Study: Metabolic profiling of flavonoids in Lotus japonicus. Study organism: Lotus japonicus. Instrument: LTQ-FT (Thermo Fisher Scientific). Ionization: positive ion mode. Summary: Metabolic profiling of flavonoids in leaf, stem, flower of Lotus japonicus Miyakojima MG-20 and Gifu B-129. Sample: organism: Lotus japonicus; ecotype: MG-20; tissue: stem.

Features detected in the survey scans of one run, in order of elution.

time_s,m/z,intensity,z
2332,222.4347,9.9e3,3
2332,473.1804,8.7e3,-
2333,235.1803,2.6e4,-
2333,658.2751,1.1e4,-
2333,1159.1860,1.0e4,-
2333,311.1272,9.0e3,-
2334,615.0429,3.2e4,1
2334,720.1261,2.6e4,-
2334,743.1653,2.6e4,2
2334,583.1055,2.5e4,1
2334,581.1003,2.2e4,-
2334,895.1003,2.1e4,-
2334,623.0371,1.4e4,-
2335,1235.3771,2.5e4,1
2335,309.9975,2.3e4,-
2335,541.1705,1.7e4,-
2335,295.0977,1.0e4,-
2335,377.0413,8.7e3,-
2335,1149.3064,8.4e3,-
2336,312.1146,3.0e4,2
2336,1230.4214,2.5e4,1
2336,314.5922,2.1e4,2
2336,294.5937,2.0e4,2
2336,559.1698,1.5e4,1
2336,941.1787,1.5e4,1
2336,312.1119,1.4e4,2
2336,506.1292,1.2e4,-
2336,311.1276,1.2e4,-
2336,1113.5106,1.1e4,2
2336,1166.3326,9.5e3,1
2336,599.0706,2.8e4,1
2336,925.2066,1.6e4,1
2336,523.1597,1.1e4,-
2336,603.1364,1.0e4,2
2336,896.1037,9.4e3,-
2336,314.5892,8.4e3,-
2337,440.0682,2.8e4,-
2337,880.1318,1.9e4,-
2338,536.2336,3.3e4,1
2338,541.1890,3.0e4,1
2338,645.1578,2.0e4,-
2338,314.5926,1.9e4,-
2338,720.6278,1.7e4,2
2338,384.0055,1.6e4,-
2338,853.1842,1.3e4,-
2338,861.1785,1.1e4,-
2338,417.0379,1.1e4,-
2339,304.6415,1.1e4,2
2339,578.1504,1.1e4,1
2339,611.2871,1.0e4,-
2340,249.2059,1.7e4,-
2340,440.5699,1.4e4,-
2340,885.1460,1.3e4,-
2340,927.2769,1.1e4,-
2340,894.0923,1.0e4,-
2342,1239.3925,2.3e4,1
2342,379.0384,8.6e3,-
2343,926.2739,2.7e4,-
2343,235.1803,2.5e4,1
2343,426.6385,2.4e4,2
2343,433.1127,1.8e4,-
2343,249.2059,1.5e4,-
2343,522.2478,1.5e4,-
2343,658.2913,1.2e4,-
2343,663.2467,1.2e4,-
2343,426.6333,1.0e4,2
2344,1270.5366,1.8e4,1
2345,395.2039,3.1e4,1
2346,867.3982,9.5e3,-
2346,791.2063,8.3e3,1
2347,487.0763,1.1e4,-
2348,373.2220,2.7e4,1
2348,536.2634,1.3e4,-
2349,959.2785,3.2e4,1
2349,859.2988,2.8e4,1
2349,609.2175,2.0e4,1
2349,308.0005,1.8e4,1
2350,484.0762,1.3e4,-
2350,1138.3106,1.1e4,1
2351,716.1237,2.4e4,2
2351,952.1511,1.9e4,1
2351,1073.3750,1.7e4,1
2351,475.5844,1.5e4,1
2351,503.0586,1.2e4,-
2351,967.1533,1.0e4,1
2351,1214.3724,9.4e3,-
2352,983.1163,2.4e4,1
2352,948.1706,1.9e4,2
2352,487.0763,1.8e4,1
2352,929.1976,1.6e4,1
2352,1447.2105,1.3e4,1
2352,995.1069,9.4e3,-
2352,1263.1739,8.9e3,1
2353,475.5905,3.1e4,2
2353,235.1802,2.5e4,-
2354,467.1059,2.3e4,-
2354,1247.2017,2.3e4,1
2354,233.0537,2.2e4,-
2354,991.1114,2.0e4,1
2354,783.1074,1.6e4,1
